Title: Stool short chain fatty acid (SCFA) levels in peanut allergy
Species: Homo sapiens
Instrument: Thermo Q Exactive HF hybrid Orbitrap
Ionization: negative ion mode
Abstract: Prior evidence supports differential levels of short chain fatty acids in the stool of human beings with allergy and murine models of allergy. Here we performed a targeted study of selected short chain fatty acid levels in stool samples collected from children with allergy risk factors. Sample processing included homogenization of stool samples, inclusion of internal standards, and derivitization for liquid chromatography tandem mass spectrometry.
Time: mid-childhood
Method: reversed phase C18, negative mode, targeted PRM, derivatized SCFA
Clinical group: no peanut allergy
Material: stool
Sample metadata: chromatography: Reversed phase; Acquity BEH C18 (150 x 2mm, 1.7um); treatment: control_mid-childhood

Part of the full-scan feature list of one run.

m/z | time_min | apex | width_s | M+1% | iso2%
162.933 | 4.30 | 7.4e3 | 8 | - | -
228.942 | 4.30 | 7.3e3 | 3 | - | -
262.896 | 4.30 | 5.9e3 | 2 | - | -
353.857 | 4.30 | 1.5e4 | 8 | - | -
163.039 | 4.30 | 7.6e3 | 4 | - | -
367.815 | 4.30 | 6.4e3 | 2 | - | -
319.942 | 4.30 | 5.8e3 | 3 | - | -
202.997 | 4.31 | 6.6e3 | 3 | - | -
245.160 | 4.31 | 8.8e3 | 4 | - | -
257.846 | 4.31 | 8.2e3 | 9 | - | -
150.915 | 4.31 | 7.6e3 | 4 | - | -
287.776 | 4.31 | 7.1e3 | 6 | - | -
492.806 | 4.32 | 7.8e3 | 4 | - | -
206.939 | 4.32 | 7.6e3 | 4 | - | -
255.858 | 4.32 | 2.1e4 | 62 | - | -
358.810 | 4.32 | 1.4e4 | 34 | - | -
316.849 | 4.32 | 1.3e4 | 22 | - | -
187.894 | 4.32 | 1.1e4 | 45 | - | -
369.906 | 4.32 | 9.4e3 | 42 | - | -
203.879 | 4.32 | 9.0e3 | 7 | - | -
339.908 | 4.32 | 2.5e4 | 64 | - | -
291.884 | 4.32 | 1.9e4 | 17 | - | -
207.879 | 4.32 | 1.6e4 | 8 | - | -
165.041 | 4.32 | 9.6e3 | 3 | - | -
228.908 | 4.32 | 9.4e3 | 32 | - | -
209.929 | 4.32 | 9.3e3 | 9 | - | -
418.846 | 4.32 | 8.6e3 | 15 | - | -
232.859 | 4.32 | 8.5e3 | 3 | - | -
363.876 | 4.32 | 8.0e3 | 2 | - | -
248.980 | 4.32 | 7.8e3 | 6 | - | -
222.983 | 4.33 | 6.1e3 | 1 | - | -
179.892 | 4.33 | 1.0e4 | 31 | - | -
248.919 | 4.33 | 8.1e3 | 6 | - | -
259.910 | 4.33 | 7.6e3 | 4 | - | -
343.894 | 4.33 | 6.3e3 | 3 | - | -
266.851 | 4.33 | 6.2e3 | 2 | - | -
163.022 | 4.33 | 5.8e3 | 2 | - | -
333.898 | 4.34 | 1.2e4 | 28 | - | -
247.885 | 4.34 | 9.5e3 | 2 | - | -
319.888 | 4.34 | 8.9e3 | 4 | - | -
181.931 | 4.34 | 8.1e3 | 9 | - | -
321.807 | 4.34 | 6.4e3 | 3 | - | -
228.897 | 4.34 | 6.1e3 | 3 | - | -
206.988 | 4.34 | 5.6e3 | 3 | - | -
283.947 | 4.34 | 2.4e4 | 63 | - | -
288.937 | 4.34 | 6.8e3 | 3 | - | -
291.007 | 4.35 | 1.1e4 | 9 | - | -
323.901 | 4.35 | 8.4e3 | 24 | - | -
208.837 | 4.35 | 2.3e4 | 54 | - | -
375.844 | 4.35 | 9.4e3 | 6 | - | -
176.859 | 4.35 | 6.2e3 | 4 | - | -
420.860 | 4.35 | 1.8e4 | 49 | - | -
287.913 | 4.35 | 1.4e4 | 36 | - | -
305.918 | 4.35 | 1.2e4 | 60 | - | -
159.065 | 4.35 | 1.0e4 | 15 | - | -
248.900 | 4.35 | 8.5e3 | 4 | - | -
351.901 | 4.35 | 7.5e3 | 4 | - | -
354.835 | 4.35 | 7.5e3 | 18 | - | -
163.846 | 4.36 | 1.6e4 | 45 | - | -
263.849 | 4.36 | 1.2e4 | 36 | - | -
218.866 | 4.36 | 1.1e4 | 41 | - | -
171.027 | 4.36 | 8.8e3 | 6 | - | -
182.988 | 4.36 | 8.2e3 | 3 | - | -
173.081 | 4.36 | 7.4e3 | 5 | - | -
228.994 | 4.36 | 6.6e3 | 5 | - | -
261.880 | 4.36 | 6.4e3 | 3 | - | -
314.851 | 4.36 | 2.5e4 | 50 | - | -
161.849 | 4.36 | 1.7e4 | 44 | - | -
353.857 | 4.36 | 1.6e4 | 3 | - | -
242.887 | 4.36 | 1.1e4 | 11 | - | -
190.921 | 4.36 | 1.0e4 | 3 | - | -
243.878 | 4.36 | 9.2e3 | 4 | - | -
167.055 | 4.36 | 6.5e3 | 6 | - | -
254.955 | 4.36 | 5.4e3 | 2 | - | -
266.924 | 4.37 | 8.8e3 | 5 | - | -
228.963 | 4.37 | 7.3e3 | 3 | - | -
199.936 | 4.37 | 6.1e3 | 2 | - | -
216.869 | 4.37 | 1.8e4 | 51 | - | -
298.940 | 4.37 | 9.0e3 | 18 | - | -
154.014 | 4.37 | 8.8e3 | 4 | - | -
268.868 | 4.37 | 7.8e3 | 6 | - | -
382.838 | 4.37 | 6.9e3 | 4 | - | -
226.918 | 4.38 | 2.2e4 | 20 | - | -
239.123 | 4.38 | 7.2e3 | 5 | - | -
377.858 | 4.38 | 6.6e3 | 3 | - | -
252.995 | 4.38 | 6.1e3 | 2 | - | -
226.897 | 4.38 | 1.5e4 | 59 | - | -
433.872 | 4.38 | 1.5e4 | 46 | - | -
344.822 | 4.38 | 1.3e4 | 35 | - | -
207.877 | 4.39 | 1.8e4 | 3 | - | -
353.856 | 4.39 | 1.4e4 | 3 | - | -
231.854 | 4.39 | 1.2e4 | 36 | - | -
345.864 | 4.39 | 1.0e4 | 21 | - | -
277.937 | 4.39 | 7.9e3 | 10 | - | -
240.871 | 4.39 | 6.8e3 | 3 | - | -
228.896 | 4.39 | 5.9e3 | 2 | - | -
223.918 | 4.39 | 1.2e4 | 29 | - | -
359.853 | 4.39 | 1.0e4 | 21 | - | -
175.941 | 4.39 | 8.7e3 | 27 | - | -
247.885 | 4.39 | 7.5e3 | 3 | - | -
208.840 | 4.40 | 1.2e4 | 46 | - | -
156.915 | 4.40 | 7.1e3 | 13 | - | -
253.827 | 4.40 | 9.0e3 | 6 | - | -
261.880 | 4.40 | 7.9e3 | 4 | - | -
200.919 | 4.40 | 6.7e3 | 3 | - | -
163.022 | 4.40 | 6.4e3 | 4 | - | -
153.932 | 4.41 | 2.5e4 | 93 | - | -
363.870 | 4.41 | 8.9e3 | 10 | - | -
255.951 | 4.41 | 7.1e3 | 2 | - | -
264.934 | 4.41 | 7.1e3 | 5 | - | -
321.807 | 4.41 | 6.3e3 | 2 | - | -
163.039 | 4.41 | 6.0e3 | 4 | - | -
331.176 | 4.42 | 1.4e4 | 3 | - | -
312.834 | 4.42 | 1.1e4 | 8 | - | -
245.160 | 4.42 | 1.0e4 | 6 | - | -
166.894 | 4.42 | 9.0e3 | 3 | - | -
205.892 | 4.42 | 7.8e3 | 30 | - | -
203.879 | 4.42 | 7.0e3 | 3 | - | -
172.871 | 4.42 | 6.7e3 | 2 | - | -
232.915 | 4.42 | 2.3e4 | 6 | - | -
231.863 | 4.42 | 7.1e3 | 13 | - | -
161.925 | 4.42 | 6.7e3 | 2 | - | -
226.900 | 4.43 | 2.1e4 | 57 | - | -
174.828 | 4.43 | 8.2e3 | 5 | - | -
159.886 | 4.43 | 7.8e3 | 8 | - | -
256.822 | 4.43 | 6.0e3 | 2 | - | -
162.933 | 4.43 | 8.3e3 | 2 | - | -
276.880 | 4.43 | 7.6e3 | 3 | - | -
327.859 | 4.43 | 7.5e3 | 5 | - | -
248.919 | 4.43 | 7.1e3 | 10 | - | -
198.894 | 4.43 | 7.0e3 | 8 | - | -
154.014 | 4.43 | 6.8e3 | 3 | - | -
369.861 | 4.43 | 6.6e3 | 4 | - | -
237.925 | 4.44 | 2.1e4 | 100 | - | -
206.843 | 4.44 | 1.1e4 | 49 | - | -
308.998 | 4.44 | 9.0e3 | 2 | - | -
207.879 | 4.44 | 1.8e4 | 7 | - | -
232.859 | 4.44 | 7.2e3 | 4 | - | -
238.870 | 4.44 | 6.2e3 | 2 | - | -
308.875 | 4.45 | 8.9e3 | 14 | - | -
258.819 | 4.45 | 8.2e3 | 9 | - | -
237.062 | 4.45 | 7.4e3 | 2 | - | -
172.867 | 4.45 | 7.2e3 | 4 | - | -
429.860 | 4.45 | 6.8e3 | 3 | - | -
211.914 | 4.45 | 6.6e3 | 6 | - | -
285.927 | 4.45 | 5.7e3 | 2 | - | -
445.832 | 4.45 | 7.3e3 | 6 | - | -
341.906 | 4.46 | 1.1e4 | 26 | - | -
353.856 | 4.46 | 1.1e4 | 7 | - | -
354.858 | 4.46 | 1.0e4 | 14 | - | -
191.930 | 4.46 | 9.6e3 | 8 | - | -
191.019 | 4.46 | 8.0e3 | 2 | - | -
228.994 | 4.46 | 6.5e3 | 4 | - | -
188.951 | 4.46 | 5.9e3 | 1 | - | -
236.001 | 4.46 | 9.2e3 | 13 | - | -
200.889 | 4.46 | 8.2e3 | 11 | - | -
289.890 | 4.46 | 7.2e3 | 2 | - | -
252.996 | 4.46 | 6.8e3 | 2 | - | -
233.913 | 4.46 | 6.7e3 | 2 | - | -
180.861 | 4.46 | 5.8e3 | 3 | - | -
155.873 | 4.46 | 5.8e3 | 4 | - | -
245.160 | 4.47 | 8.6e3 | 1 | - | -
295.105 | 4.47 | 6.6e3 | 2 | - | -
343.867 | 4.47 | 2.3e4 | 61 | - | -
234.934 | 4.47 | 1.8e4 | 55 | - | -
202.997 | 4.47 | 7.5e3 | 12 | - | -
342.855 | 4.47 | 6.7e3 | 4 | - | -
261.920 | 4.47 | 6.0e3 | 2 | - | -
180.923 | 4.48 | 1.0e4 | 13 | - | -
194.905 | 4.48 | 8.0e3 | 7 | - | -
172.871 | 4.48 | 6.6e3 | 2 | - | -
429.860 | 4.48 | 6.1e3 | 4 | - | -
235.851 | 4.48 | 8.9e3 | 23 | - | -
418.846 | 4.48 | 7.3e3 | 5 | - | -
427.859 | 4.48 | 5.8e3 | 2 | - | -
177.865 | 4.49 | 1.2e4 | 30 | - | -
377.858 | 4.49 | 7.8e3 | 2 | - | -
164.046 | 4.49 | 6.3e3 | 6 | - | -
228.963 | 4.49 | 7.0e3 | 12 | - | -
191.867 | 4.49 | 6.8e3 | 4 | - | -
276.922 | 4.50 | 9.6e3 | 26 | - | -
197.056 | 4.50 | 8.0e3 | 3 | - | -
247.885 | 4.50 | 7.0e3 | 3 | - | -
161.925 | 4.50 | 6.5e3 | 5 | - | -
200.919 | 4.50 | 6.3e3 | 1 | - | -
265.951 | 4.50 | 6.2e3 | 3 | - | -
187.097 | 4.50 | 5.7e3 | 2 | - | -
304.917 | 4.51 | 2.1e4 | 14 | - | -
308.998 | 4.51 | 8.6e3 | 42 | - | -
375.844 | 4.51 | 7.4e3 | 3 | - | -
172.867 | 4.51 | 7.1e3 | 4 | - | -
242.080 | 4.51 | 6.0e3 | 3 | - | -
326.904 | 4.51 | 9.1e3 | 11 | - | -
276.992 | 4.51 | 8.5e3 | 3 | - | -
166.894 | 4.51 | 7.1e3 | 6 | - | -
369.861 | 4.51 | 6.6e3 | 4 | - | -
248.900 | 4.51 | 6.0e3 | 2 | - | -
197.940 | 4.51 | 8.6e3 | 34 | - | -
334.881 | 4.51 | 8.6e3 | 28 | - | -
267.953 | 4.51 | 6.6e3 | 3 | - | -
383.857 | 4.52 | 8.0e3 | 5 | - | -
297.846 | 4.52 | 7.4e3 | 6 | - | -
289.890 | 4.52 | 6.9e3 | 2 | - | -
266.873 | 4.52 | 6.5e3 | 2 | - | -
159.886 | 4.52 | 6.0e3 | 6 | - | -
222.899 | 4.52 | 5.5e3 | 2 | - | -
225.007 | 4.52 | 1.0e4 | 3 | - | -
492.806 | 4.52 | 9.7e3 | 27 | - | -
191.018 | 4.52 | 8.9e3 | 4 | - | -
297.901 | 4.52 | 6.8e3 | 2 | - | -
154.014 | 4.52 | 6.2e3 | 5 | - | -
319.942 | 4.53 | 6.5e3 | 3 | - | -
206.939 | 4.53 | 6.3e3 | 2 | - | -
289.024 | 4.53 | 2.0e4 | 4 | - | -
180.923 | 4.53 | 1.1e4 | 2 | - | -
219.008 | 4.53 | 5.5e3 | 2 | - | -
243.878 | 4.54 | 6.9e3 | 3 | - | -
379.839 | 4.54 | 6.1e3 | 4 | - | -
164.835 | 4.54 | 8.8e3 | 35 | - | -
309.913 | 4.54 | 8.5e3 | 3 | - | -
191.019 | 4.54 | 8.2e3 | 5 | - | -
228.994 | 4.54 | 6.0e3 | 2 | - | -
193.815 | 4.55 | 1.3e4 | 32 | - | -
214.859 | 4.55 | 6.7e3 | 6 | - | -
230.914 | 4.55 | 6.6e3 | 6 | - | -
187.038 | 4.55 | 5.7e3 | 5 | - | -
247.962 | 4.55 | 5.4e3 | 2 | - | -
276.879 | 4.55 | 8.6e3 | 4 | - | -
301.824 | 4.55 | 7.2e3 | 2 | - | -
174.828 | 4.55 | 6.8e3 | 5 | - | -
155.873 | 4.55 | 5.9e3 | 3 | - | -
198.904 | 4.55 | 5.4e3 | 4 | - | -
353.857 | 4.55 | 1.4e4 | 7 | - | -
245.160 | 4.55 | 6.5e3 | 6 | - | -
225.062 | 4.55 | 5.7e3 | 2 | - | -
252.883 | 4.56 | 9.9e3 | 6 | - | -
363.870 | 4.56 | 8.3e3 | 8 | - | -
191.931 | 4.56 | 8.2e3 | 6 | - | -
261.880 | 4.56 | 8.2e3 | 3 | - | -
336.891 | 4.56 | 8.1e3 | 3 | - | -
236.857 | 4.56 | 5.9e3 | 2 | - | -
197.043 | 4.56 | 5.9e3 | 7 | - | -
181.838 | 4.57 | 8.0e3 | 14 | - | -
239.129 | 4.57 | 7.1e3 | 9 | - | -
377.858 | 4.57 | 6.4e3 | 5 | - | -
342.094 | 4.57 | 8.2e3 | 4 | - | -
174.828 | 4.57 | 7.4e3 | 6 | - | -
229.901 | 4.57 | 6.4e3 | 8 | - | -
156.915 | 4.57 | 6.3e3 | 9 | - | -
161.935 | 4.57 | 5.4e3 | 4 | - | -
418.846 | 4.58 | 9.9e3 | 41 | - | -
253.827 | 4.58 | 9.0e3 | 30 | - | -
319.888 | 4.58 | 7.9e3 | 17 | - | -
273.885 | 4.58 | 7.8e3 | 11 | - | -
276.992 | 4.58 | 6.9e3 | 6 | - | -
200.933 | 4.58 | 7.2e3 | 6 | - | -
196.852 | 4.58 | 6.6e3 | 5 | - | -
162.933 | 4.58 | 5.9e3 | 3 | - | -
188.951 | 4.58 | 5.6e3 | 7 | - | -
301.934 | 4.59 | 1.1e4 | 44 | - | -
259.882 | 4.59 | 9.9e3 | 21 | - | -
445.832 | 4.59 | 6.5e3 | 4 | - | -
293.061 | 4.59 | 1.7e4 | 4 | - | -
159.938 | 4.59 | 1.1e4 | 47 | - | -
191.019 | 4.59 | 7.8e3 | 4 | - | -
257.846 | 4.59 | 5.7e3 | 3 | - | -
254.917 | 4.60 | 1.0e4 | 26 | - | -
153.016 | 4.60 | 6.3e3 | 4 | - | -
311.875 | 4.60 | 5.9e3 | 6 | - | -
172.831 | 4.60 | 9.0e3 | 32 | - | -
363.870 | 4.60 | 7.7e3 | 5 | - | -
191.930 | 4.60 | 7.5e3 | 4 | - | -
276.880 | 4.60 | 6.4e3 | 3 | - | -
182.988 | 4.60 | 6.4e3 | 6 | - | -
261.880 | 4.60 | 6.3e3 | 3 | - | -
259.934 | 4.60 | 5.8e3 | 3 | - | -
206.840 | 4.61 | 2.2e4 | 61 | - | -
321.912 | 4.61 | 1.2e4 | 38 | - | -
222.983 | 4.61 | 7.6e3 | 10 | - | -
191.867 | 4.61 | 6.6e3 | 3 | - | -
310.116 | 4.62 | 1.6e4 | 4 | - | -
194.932 | 4.62 | 7.7e3 | 7 | - | -
261.920 | 4.62 | 6.2e3 | 4 | - | -
264.934 | 4.62 | 8.5e3 | 13 | - | -
169.050 | 4.62 | 7.5e3 | 3 | - | -
416.847 | 4.62 | 7.3e3 | 22 | - | -
333.930 | 4.62 | 6.7e3 | 10 | - | -
308.875 | 4.62 | 5.8e3 | 5 | - | -
321.120 | 4.63 | 7.4e3 | 5 | - | -
219.008 | 4.63 | 6.2e3 | 4 | - | -
227.967 | 4.63 | 9.7e3 | 3 | - | -
277.937 | 4.63 | 7.8e3 | 14 | - | -
327.859 | 4.63 | 7.2e3 | 16 | - | -
214.048 | 4.64 | 6.9e3 | 3 | - | -
208.824 | 4.64 | 5.8e3 | 5 | - | -
154.014 | 4.64 | 5.7e3 | 1 | - | -
341.004 | 4.64 | 5.6e3 | 4 | - | -
297.846 | 4.64 | 5.4e3 | 2 | - | -
232.915 | 4.64 | 2.0e4 | 13 | - | -
180.923 | 4.64 | 1.1e4 | 23 | - | -
200.919 | 4.64 | 9.2e3 | 15 | - | -
249.019 | 4.64 | 8.1e3 | 9 | - | -
255.951 | 4.64 | 7.5e3 | 3 | - | -
257.005 | 4.64 | 7.4e3 | 3 | - | -
195.913 | 4.64 | 5.9e3 | 2 | - | -
253.904 | 4.64 | 5.7e3 | 4 | - | -
353.857 | 4.65 | 1.4e4 | 9 | - | -
373.116 | 4.65 | 1.2e4 | 4 | - | -
236.857 | 4.65 | 6.1e3 | 3 | - | -
161.045 | 4.65 | 5.8e3 | 6 | - | -
187.097 | 4.65 | 5.7e3 | 3 | - | -
320.904 | 4.65 | 9.7e3 | 81 | - | -
355.894 | 4.65 | 7.0e3 | 9 | - | -
340.860 | 4.65 | 6.5e3 | 2 | - | -
240.911 | 4.65 | 6.3e3 | 8 | - | -
297.901 | 4.65 | 5.5e3 | 2 | - | -
372.904 | 4.65 | 8.3e3 | 4 | - | -
429.860 | 4.65 | 7.2e3 | 16 | - | -
369.861 | 4.65 | 6.9e3 | 3 | - | -
150.915 | 4.65 | 6.8e3 | 3 | - | -
191.019 | 4.65 | 6.5e3 | 5 | - | -
210.834 | 4.66 | 9.0e3 | 23 | - | -
236.944 | 4.66 | 7.9e3 | 2 | - | -
172.867 | 4.66 | 6.9e3 | 5 | - | -
239.014 | 4.66 | 6.4e3 | 4 | - | -
239.129 | 4.66 | 6.3e3 | 3 | - | -
175.968 | 4.66 | 5.8e3 | 5 | - | -
267.953 | 4.66 | 6.6e3 | 3 | - | -
213.104 | 4.66 | 6.3e3 | 7 | - | -
185.027 | 4.67 | 1.1e4 | 6 | - | -
155.873 | 4.67 | 7.6e3 | 5 | - | -
342.094 | 4.67 | 1.2e4 | 3 | - | -
235.851 | 4.67 | 8.6e3 | 68 | - | -
366.870 | 4.68 | 8.1e3 | 8 | - | -
256.822 | 4.68 | 7.7e3 | 12 | - | -
355.855 | 4.68 | 7.5e3 | 3 | - | -
245.160 | 4.68 | 7.2e3 | 7 | - | -
200.998 | 4.68 | 6.9e3 | 7 | - | -
309.913 | 4.68 | 6.3e3 | 5 | - | -
359.853 | 4.68 | 6.6e3 | 9 | - | -
289.890 | 4.68 | 5.5e3 | 1 | - | -
194.933 | 4.69 | 9.4e3 | 3 | - | -
166.894 | 4.69 | 8.1e3 | 8 | - | -
156.924 | 4.69 | 7.2e3 | 2 | - | -
276.992 | 4.69 | 7.1e3 | 9 | - | -
228.994 | 4.69 | 5.5e3 | 2 | - | -
201.802 | 4.69 | 2.3e4 | 51 | - | -
236.001 | 4.69 | 8.6e3 | 33 | - | -
191.018 | 4.69 | 7.2e3 | 7 | - | -
202.997 | 4.69 | 7.0e3 | 4 | - | -
207.879 | 4.69 | 5.9e3 | 4 | - | -
253.904 | 4.69 | 5.7e3 | 2 | - | -
176.951 | 4.69 | 8.8e3 | 76 | - | -
174.828 | 4.69 | 7.5e3 | 2 | - | -
240.871 | 4.69 | 6.9e3 | 12 | - | -
207.890 | 4.69 | 6.9e3 | 37 | - | -
344.979 | 4.69 | 5.8e3 | 2 | - | -
231.854 | 4.70 | 8.2e3 | 23 | - | -
191.867 | 4.70 | 7.8e3 | 4 | - | -
327.844 | 4.70 | 6.6e3 | 7 | - | -
188.951 | 4.70 | 6.5e3 | 1 | - | -
291.875 | 4.70 | 8.3e3 | 8 | - | -
157.930 | 4.70 | 7.9e3 | 8 | - | -
200.890 | 4.70 | 7.7e3 | 5 | - | -
230.914 | 4.70 | 7.6e3 | 10 | - | -
219.008 | 4.70 | 6.4e3 | 5 | - | -
202.929 | 4.71 | 1.4e4 | 58 | - | -
283.929 | 4.71 | 9.5e3 | 23 | - | -
330.839 | 4.71 | 8.6e3 | 19 | - | -
155.873 | 4.71 | 6.7e3 | 10 | - | -
261.880 | 4.71 | 6.6e3 | 7 | - | -
198.894 | 4.71 | 6.6e3 | 7 | - | -
227.967 | 4.71 | 6.3e3 | 5 | - | -
211.914 | 4.71 | 5.4e3 | 4 | - | -
441.013 | 4.71 | 1.2e4 | 3 | - | -
174.828 | 4.71 | 9.1e3 | 5 | - | -
329.937 | 4.71 | 6.5e3 | 8 | - | -
336.891 | 4.71 | 5.7e3 | 3 | - | -
341.906 | 4.72 | 7.7e3 | 25 | - | -
443.010 | 4.72 | 1.1e4 | 3 | - | -
323.901 | 4.72 | 7.5e3 | 6 | - | -
411.855 | 4.72 | 6.2e3 | 2 | - | -
160.982 | 4.72 | 6.0e3 | 3 | - | -
273.885 | 4.72 | 6.5e3 | 3 | - | -
222.911 | 4.72 | 5.5e3 | 2 | - | -
232.915 | 4.73 | 2.1e4 | 13 | - | -
353.857 | 4.73 | 1.4e4 | 4 | - | -
221.004 | 4.73 | 7.4e3 | 13 | - | -
228.994 | 4.73 | 7.1e3 | 3 | - | -
194.905 | 4.73 | 6.7e3 | 8 | - | -
214.859 | 4.73 | 6.2e3 | 3 | - | -
217.013 | 4.73 | 6.0e3 | 6 | - | -
297.846 | 4.73 | 5.7e3 | 6 | - | -
375.862 | 4.73 | 8.6e3 | 17 | - | -
214.048 | 4.73 | 7.7e3 | 13 | - | -
187.038 | 4.73 | 7.5e3 | 8 | - | -
200.933 | 4.73 | 6.8e3 | 2 | - | -
161.925 | 4.73 | 5.6e3 | 6 | - | -
259.910 | 4.74 | 6.9e3 | 4 | - | -
187.006 | 4.74 | 6.0e3 | 3 | - | -
